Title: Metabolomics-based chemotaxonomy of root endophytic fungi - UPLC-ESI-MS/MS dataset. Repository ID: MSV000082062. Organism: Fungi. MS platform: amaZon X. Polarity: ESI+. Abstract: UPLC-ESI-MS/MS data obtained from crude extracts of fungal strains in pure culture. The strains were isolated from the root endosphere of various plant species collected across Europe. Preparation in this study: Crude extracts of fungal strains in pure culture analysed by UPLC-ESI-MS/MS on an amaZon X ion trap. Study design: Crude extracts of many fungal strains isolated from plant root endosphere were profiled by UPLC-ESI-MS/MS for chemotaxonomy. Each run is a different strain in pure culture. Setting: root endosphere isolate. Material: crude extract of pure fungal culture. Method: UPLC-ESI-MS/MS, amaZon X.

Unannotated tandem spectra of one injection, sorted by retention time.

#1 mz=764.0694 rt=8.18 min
607.4023 / 7; 727.5530 / 11; 729.4837 / 4; 745.5511 / 100; 746.5336 / 49; 747.5239 / 21

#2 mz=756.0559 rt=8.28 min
411.0319 / 47; 451.1076 / 38; 509.2100 / 45; 549.2569 / 28; 561.3083 / 26; 577.3089 / 100; 578.2673 / 31; 595.3243 / 34; 627.5641 / 13; 645.4763 / 19; 673.0251 / 59; 674.0706 / 25; 717.4569 / 14; 735.3268 / 19

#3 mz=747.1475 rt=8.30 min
248.9557 / 13; 479.0740 / 31; 480.0610 / 7; 497.0216 / 20; 675.5053 / 6; 709.2787 / 7; 710.2328 / 9; 711.4777 / 20; 712.5993 / 5; 727.2639 / 19; 727.5630 / 12; 728.3054 / 15; 729.5179 / 100; 730.6041 / 23

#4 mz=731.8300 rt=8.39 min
217.0642 / 21; 297.0052 / 26; 381.0711 / 44; 383.0411 / 58; 387.1011 / 25; 399.0077 / 21; 533.2844 / 96; 534.2778 / 26; 551.2384 / 60; 677.5161 / 64; 695.3962 / 100; 696.3104 / 21; 713.2079 / 45; 713.5079 / 65

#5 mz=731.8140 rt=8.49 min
235.0706 / 13; 381.0626 / 26; 383.0592 / 14; 387.1565 / 16; 399.0305 / 36; 515.2242 / 15; 533.2926 / 33; 549.2718 / 20; 551.2622 / 100; 552.2905 / 14; 569.2617 / 31; 677.4770 / 20; 695.3791 / 79; 713.3071 / 54

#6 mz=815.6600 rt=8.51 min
411.0407 / 29; 412.0683 / 8; 427.0482 / 11; 439.0763 / 16; 509.1807 / 25; 510.2296 / 5; 537.2346 / 11; 605.2988 / 6; 607.3443 / 100; 608.3185 / 30; 619.3635 / 8; 635.3301 / 13; 653.3890 / 18; 654.4124 / 6

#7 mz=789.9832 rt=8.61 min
358.9609 / 5; 453.1093 / 100; 454.0760 / 24; 551.2660 / 74; 552.2014 / 18; 563.3423 / 11; 564.3232 / 5; 627.3835 / 33; 628.3510 / 14; 669.4166 / 6; 747.5661 / 11; 773.5562 / 5

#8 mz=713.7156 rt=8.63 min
275.0223 / 7; 383.0864 / 7; 387.1285 / 9; 425.0341 / 7; 427.0269 / 6; 517.2750 / 9; 531.2762 / 8; 533.2456 / 20; 544.0836 / 5; 549.1579 / 15; 552.2778 / 7; 677.4413 / 15; 695.4266 / 100; 696.3537 / 31

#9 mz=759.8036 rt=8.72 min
453.1425 / 100; 454.1348 / 29; 455.1401 / 5; 551.2698 / 89; 552.2692 / 29; 563.2955 / 15; 579.3029 / 6; 597.3330 / 39; 598.3218 / 12; 639.3763 / 11; 640.3900 / 5

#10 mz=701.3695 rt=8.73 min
284.9526 / 15; 331.1611 / 13; 369.0871 / 36; 383.1628 / 21; 387.2081 / 15; 503.2335 / 25; 513.1647 / 14; 521.2871 / 70; 531.1547 / 21; 539.2349 / 28; 549.2512 / 42; 647.3078 / 22; 665.3636 / 100; 683.3304 / 92

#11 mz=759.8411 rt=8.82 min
329.0424 / 7; 453.0906 / 100; 454.0953 / 22; 551.2453 / 72; 552.2849 / 25; 563.3076 / 16; 579.3287 / 5; 597.2972 / 28; 598.3842 / 8; 639.3908 / 8

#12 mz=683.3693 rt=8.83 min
383.1153 / 20; 409.1216 / 13; 482.1547 / 15; 503.2419 / 29; 521.2869 / 19; 575.4172 / 72; 581.2673 / 15; 593.4542 / 100; 629.3307 / 19; 644.5569 / 14; 645.4964 / 26; 647.3324 / 28; 662.5187 / 30; 665.3405 / 88
